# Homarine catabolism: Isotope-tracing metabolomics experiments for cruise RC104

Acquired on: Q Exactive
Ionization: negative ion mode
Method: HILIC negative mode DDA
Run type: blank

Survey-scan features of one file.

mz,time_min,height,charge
100.9843,16.19,1.2e5,-
90.9700,16.27,1.5e6,-
94.9917,16.27,2.2e5,-
61.9870,16.34,1.1e6,-
61.9953,16.40,1.4e6,-
214.0809,16.40,1.3e5,-
94.9793,16.49,9.5e5,-
214.0805,16.58,1.1e5,-
61.9870,16.67,1.1e6,-
214.0805,16.67,1.2e5,-
145.0508,16.69,1.9e5,-
61.0006,16.82,1.2e5,-
214.0804,16.84,1.2e5,-
122.0347,16.86,1.7e5,-
131.0351,16.86,1.1e5,-
61.0007,16.89,1.1e5,-
62.9960,16.92,1.4e6,-
61.9870,16.92,1.1e6,-
61.0004,17.01,1.1e5,-
61.9870,17.08,1.1e6,-
116.9272,17.10,3.2e5,-
214.0809,17.10,1.2e5,-
61.0007,17.10,1.1e5,-
107.0350,17.23,4.5e5,-
145.0508,17.23,1.6e5,1
214.0808,17.27,1.1e5,-
61.0006,17.34,1.2e5,-
145.0508,17.49,1.8e5,-
163.0615,17.49,1.2e5,1
131.0351,17.49,1.1e5,-
61.9951,17.54,1.6e6,-
61.9870,17.54,1.0e6,-
61.0005,17.54,1.3e5,-
214.0810,17.58,1.3e5,-
61.0007,17.80,1.2e5,-
148.9608,17.84,1.7e5,-
61.9870,17.89,1.0e6,-
96.9588,18.02,1.8e6,-
61.0004,18.02,1.2e5,-
61.9870,18.04,9.4e5,-
214.0810,18.19,1.2e5,-
61.9953,18.21,1.4e6,-
61.9870,18.27,9.1e5,-
96.9588,18.30,2.6e5,-
61.0007,18.34,1.2e5,-
214.0805,18.47,1.2e5,-
145.0508,18.52,1.6e5,-
145.0508,18.60,1.8e5,-
62.9960,18.63,1.6e6,-
61.9870,18.63,9.1e5,-
214.0807,18.71,1.2e5,-
61.0004,18.77,1.4e5,-
74.9925,18.80,3.0e5,-
61.9870,18.93,9.3e5,-
61.0006,18.93,1.3e5,-
214.0805,18.96,1.3e5,-
131.0351,18.96,1.2e5,-
61.0007,19.14,1.2e5,-
145.0508,19.16,2.2e5,1
61.9870,19.30,9.0e5,-
214.0808,19.38,1.2e5,-
61.0007,19.47,1.2e5,-
131.0351,19.49,1.3e5,-
214.0808,19.52,1.3e5,-
61.9870,19.62,9.0e5,-
61.0010,19.62,1.1e5,-
122.0347,19.94,2.3e5,-
61.0006,20.16,1.3e5,-
131.0351,20.30,1.3e5,-
98.0234,20.30,1.2e5,-
61.0008,20.35,1.1e5,-
61.9870,20.42,8.4e5,-
214.0810,20.44,1.4e5,-
61.0004,20.46,1.3e5,-
94.9917,20.62,7.8e5,-
214.0805,20.62,1.2e5,-
61.9870,20.68,8.3e5,-
81.0445,20.68,2.1e5,-
61.0007,20.79,1.3e5,-
83.0237,20.84,7.4e5,-
131.0351,20.84,1.3e5,-
214.0810,20.88,1.3e5,-
91.0288,20.92,4.7e5,-
61.9870,20.94,7.7e5,-
61.0004,20.97,1.2e5,-
131.0351,21.08,1.2e5,-
61.9870,21.12,8.0e5,-
214.0807,21.26,1.2e5,-
61.9953,21.28,1.6e6,-
61.9870,21.30,7.2e5,-
61.0007,21.30,1.2e5,-
61.0004,21.39,1.2e5,-
131.0351,21.43,1.9e5,-
214.0808,21.48,1.3e5,-
61.9870,21.50,7.3e5,-
61.0007,21.81,1.3e5,-
61.0007,21.95,1.8e5,-
214.0806,21.97,1.6e5,-
61.0004,21.99,1.8e5,-
61.9870,22.01,9.2e5,-
61.1149,22.01,1.1e5,-
66.0084,22.20,1.5e5,-
61.0008,22.22,1.2e5,-
68.0129,22.27,3.9e5,-
214.0798,22.58,1.1e5,-
96.9588,22.86,8.0e5,-
162.9591,22.86,1.4e5,-
122.9663,22.89,2.2e5,-
61.9870,22.95,9.5e5,-
131.0351,23.00,1.9e5,-
94.9917,23.02,1.2e6,-
61.0007,23.08,1.5e5,-
214.0806,23.10,1.3e5,-
74.9925,23.13,4.6e5,-
90.9700,23.19,1.9e6,-
148.9608,23.19,1.8e5,-
61.9870,23.36,8.4e5,-
107.0238,23.36,6.0e5,-
61.1148,23.38,1.2e5,-
107.0238,23.44,8.0e5,-
94.9793,23.50,7.7e5,-
61.1150,23.54,1.6e5,-
131.0351,23.60,3.3e5,-
120.9711,23.63,1.5e5,-
146.0712,23.63,1.1e5,-
94.9793,23.69,8.0e5,-
61.1150,23.71,1.7e5,-
76.0027,23.73,3.0e5,-
100.0027,23.73,2.6e5,-
94.9793,23.76,7.1e5,-
107.0238,23.82,1.4e6,-
150.0298,23.82,3.8e5,-
162.0298,23.82,1.3e5,-
65.0132,23.83,1.9e6,-
61.0005,23.85,2.9e5,-
156.9421,23.87,3.7e5,-
140.9644,23.90,1.8e5,-
135.0188,23.92,2.9e5,-
180.9572,23.93,2.2e5,-
176.0456,23.93,2.1e5,-
246.9295,23.93,1.6e5,-
61.0006,23.95,3.6e5,-
61.1149,23.97,2.4e5,-
162.0297,23.97,1.5e5,-
107.0238,23.98,1.6e6,-
222.9143,24.01,2.7e5,-
135.0188,24.05,2.9e5,-
162.0298,24.05,1.7e5,-
112.0027,24.07,2.6e5,-
173.0459,24.07,2.2e5,-
123.0187,24.08,5.8e5,-
131.0351,24.08,3.6e5,-
139.0137,24.10,1.7e5,-
61.1150,24.13,4.2e5,-
61.0361,24.13,1.4e5,-
149.0539,24.14,1.3e5,-
61.0161,24.14,1.1e5,-
97.0394,24.16,1.3e6,-
123.0187,24.16,7.2e5,-
131.0351,24.16,4.0e5,-
87.0438,24.16,1.3e5,-
100.9979,24.17,4.0e5,-
71.0125,24.19,1.5e5,-
394.8506,24.19,1.2e5,-
140.0342,24.23,1.1e5,-
65.0132,24.25,2.9e6,-
107.0238,24.25,2.1e6,-
213.0735,24.25,1.3e5,-
311.8913,24.27,1.8e5,-
450.8414,24.29,1.2e5,-
61.0361,24.29,1.1e5,-
162.0299,24.30,2.6e5,-
85.0282,24.30,1.4e5,-
198.0513,24.30,1.1e5,-
61.0164,24.32,1.7e5,-
302.0254,24.33,3.6e5,-
364.8733,24.33,2.2e5,-
417.8554,24.33,1.4e5,-
135.0188,24.35,4.2e5,-
71.0125,24.35,1.7e5,-
109.0143,24.35,1.2e5,-
176.0569,24.35,1.2e5,-
134.0712,24.35,1.2e5,-
216.0884,24.35,1.1e5,-
119.0351,24.35,1.1e5,-
121.0395,24.36,1.1e6,1
123.0188,24.36,8.5e5,-
100.9979,24.36,4.6e5,-
176.0457,24.36,3.0e5,-
106.0159,24.36,1.5e5,-
65.0132,24.38,3.0e6,-
122.0347,24.38,2.8e6,-
95.0238,24.38,2.0e6,-
65.9972,24.38,1.6e6,-
61.0008,24.38,4.7e5,-
131.0351,24.38,3.8e5,-
336.8886,24.38,1.3e5,-
125.9797,24.38,1.2e5,-
98.0428,24.38,1.2e5,-
80.0003,24.39,1.6e5,-
213.0732,24.39,1.5e5,-
157.0608,24.39,1.1e5,-
61.0166,24.40,1.7e5,-
356.8848,24.41,1.2e5,-
61.0005,24.43,5.4e5,-
802.7431,24.43,3.0e5,-
213.0740,24.43,2.3e5,-
397.8592,24.44,2.0e5,-
557.8410,24.46,2.0e5,-
560.8169,24.46,1.5e5,-
168.0769,24.46,1.3e5,-
767.4120,24.46,1.1e5,-
833.7429,24.46,1.1e5,-
100.9979,24.47,5.5e5,-
183.9831,24.47,1.9e5,-
655.2889,24.47,1.2e5,-
153.0407,24.47,1.1e5,-
61.1150,24.50,4.1e5,-
560.3156,24.50,2.3e5,-
322.3933,24.50,1.8e5,-
789.4028,24.50,1.7e5,-
685.7887,24.50,1.2e5,-
109.9847,24.50,1.1e5,-
610.8231,24.51,2.6e5,-
232.0836,24.51,1.3e5,-
886.7250,24.51,1.1e5,-
62.9960,24.53,3.9e6,-
431.8677,24.53,6.6e5,-
508.8360,24.53,2.1e5,-
146.9786,24.53,1.9e5,-
454.3515,24.53,1.8e5,-
94.9125,24.53,1.3e5,-
303.9025,24.53,1.2e5,-
486.8541,24.53,1.1e5,-
368.8839,24.54,5.0e5,-
716.7873,24.54,1.5e5,-
599.8322,24.54,1.2e5,-
641.8232,24.54,1.1e5,-
65.9972,24.55,1.4e6,-
441.8635,24.55,3.6e5,-
165.9724,24.55,3.4e5,-
205.9414,24.55,1.9e5,-
614.8004,24.55,1.8e5,-
124.9706,24.55,1.4e5,-
417.8555,24.55,1.3e5,-
85.0281,24.55,1.2e5,-
61.0010,24.57,4.7e5,-
161.9751,24.57,2.0e5,-
73.0282,24.57,1.5e5,-
92.0129,24.57,1.2e5,-
548.8283,24.57,1.1e5,-
754.0818,24.58,2.2e5,-
749.7607,24.58,2.0e5,-
342.3894,24.58,1.6e5,-
214.0811,24.58,1.5e5,-
800.7690,24.58,1.4e5,-
168.9721,24.58,1.3e5,-
864.7174,24.58,1.2e5,-
184.9672,24.59,3.6e6,1
140.9770,24.59,1.4e6,-
401.3693,24.59,9.8e5,-
685.7739,24.59,9.2e5,-
526.8281,24.59,5.6e5,-
343.8962,24.59,3.5e5,-
643.7961,24.59,2.5e5,-
420.8640,24.59,2.5e5,-
674.7966,24.59,2.4e5,-
719.0950,24.59,1.3e5,-
315.4014,24.59,1.2e5,-
348.3873,24.60,1.2e6,-
665.7784,24.60,1.2e6,-
453.8498,24.60,1.0e6,-
632.7922,24.60,8.0e5,-
243.9186,24.60,4.1e5,-
601.8051,24.60,3.6e5,-
495.8407,24.60,2.6e5,-
468.8549,24.60,2.5e5,-
705.7966,24.60,1.9e5,-
813.7334,24.60,1.7e5,-
61.0361,24.60,1.7e5,-
165.0771,24.60,1.5e5,-
106.0159,24.60,1.3e5,-
769.7699,24.60,1.2e5,-
93.0445,24.60,1.1e5,-
718.7606,24.62,1.8e6,1
314.8998,24.62,1.6e6,-
440.8859,24.62,1.1e6,-
771.7425,24.62,5.2e5,-
165.9724,24.62,4.8e5,-
381.8792,24.62,1.5e5,-
504.8591,24.62,1.3e5,-
176.0569,24.62,1.2e5,-
400.8675,24.63,2.8e7,1
506.8317,24.63,5.8e6,-
368.3834,24.63,8.5e5,-
654.7875,24.63,7.1e5,-
621.8143,24.63,5.2e5,-
302.0247,24.63,3.3e5,-
515.8499,24.63,2.6e5,-
546.8499,24.63,2.0e5,-
719.2623,24.63,1.9e5,2
694.8058,24.63,1.8e5,-
633.2942,24.63,1.7e5,-
747.7871,24.63,1.6e5,-
213.0738,24.63,1.5e5,-
305.9195,24.63,1.4e5,-
833.7424,24.63,1.3e5,-
347.8855,24.65,1.1e7,1
65.9972,24.65,1.6e6,-
312.9141,24.65,1.1e6,-
378.8857,24.65,1.1e6,-
206.9493,24.65,1.1e6,-
389.8766,24.65,1.1e6,-
590.8142,24.65,6.0e5,-
652.7892,24.65,5.3e5,-
758.7529,24.65,2.5e5,-
663.8060,24.65,2.5e5,-
162.0299,24.65,2.4e5,-
652.8145,24.65,2.4e5,-
696.7794,24.65,2.3e5,-
115.9715,24.65,2.0e5,-
732.0913,24.65,2.0e5,-
686.2761,24.65,1.6e5,-
630.8324,24.65,1.3e5,-
61.1154,24.65,1.3e5,-
125.9797,24.65,1.2e5,-
153.0659,24.65,1.1e5,-
440.8601,24.66,6.9e6,-
824.7248,24.66,3.0e6,1
484.8499,24.66,2.6e6,-
97.0394,24.66,1.6e6,1
123.0188,24.66,7.5e5,-
568.8322,24.66,5.0e5,-
336.8947,24.66,4.7e5,-
112.0027,24.66,4.3e5,-
155.9642,24.66,3.9e5,-
153.0295,24.66,3.7e5,-
683.4389,24.66,3.5e5,-
83.0000,24.66,2.3e5,-
420.8771,24.66,2.3e5,-
666.2802,24.66,2.3e5,-
81.9897,24.66,2.2e5,-
767.4125,24.66,1.8e5,-
772.2443,24.66,1.6e5,-
99.9765,24.66,1.5e5,-
297.9143,24.66,1.4e5,-
80.0241,24.66,1.4e5,-
736.7977,24.66,1.3e5,-
121.0270,24.66,1.2e5,-
335.3976,24.66,1.1e5,-
98.0234,24.68,3.2e6,-
356.9038,24.68,1.1e6,-
335.8994,24.68,7.5e5,-
283.9113,24.68,5.2e5,-
115.0136,24.68,4.0e5,-
250.9394,24.68,3.7e5,-
537.8320,24.68,3.2e5,-
760.7511,24.68,2.9e5,-
187.9545,24.68,2.8e5,-
375.3753,24.68,2.2e5,-
877.7063,24.68,1.8e5,-
131.0449,24.68,1.5e5,-
390.3785,24.68,1.4e5,-
61.0166,24.68,1.4e5,-
78.9176,24.68,1.4e5,-
546.8244,24.69,2.5e6,-
277.9245,24.69,5.1e5,-
791.7378,24.69,4.4e5,-
253.9268,24.69,2.7e5,-
293.9195,24.69,2.6e5,-
359.8912,24.69,2.1e5,-
480.8526,24.69,2.0e5,-
716.7875,24.69,1.8e5,-
580.3118,24.69,1.6e5,-
166.0249,24.69,1.5e5,-
449.8606,24.69,1.3e5,-
93.0275,24.69,1.2e5,-
367.8817,24.71,1.1e7,-
612.7961,24.71,6.0e6,1
559.8139,24.71,1.8e6,1
462.8681,24.71,4.6e5,-
402.8719,24.71,4.5e5,-
336.9003,24.71,4.4e5,-
507.8350,24.71,3.9e5,-
402.8832,24.71,3.0e5,-
707.7697,24.71,2.8e5,-
758.7775,24.71,1.9e5,-
211.9524,24.71,1.9e5,-
739.2584,24.71,1.8e5,-
270.9423,24.71,1.8e5,-
838.0553,24.71,1.7e5,-
269.9583,24.71,1.2e5,-
648.1175,24.71,1.1e5,-
613.2978,24.72,3.3e5,-
128.9793,24.72,2.1e5,-
271.9376,24.72,1.9e5,-
826.7293,24.72,1.9e5,-
772.7440,24.72,1.4e5,-
686.7764,24.72,1.4e5,-
376.9065,24.72,1.3e5,-
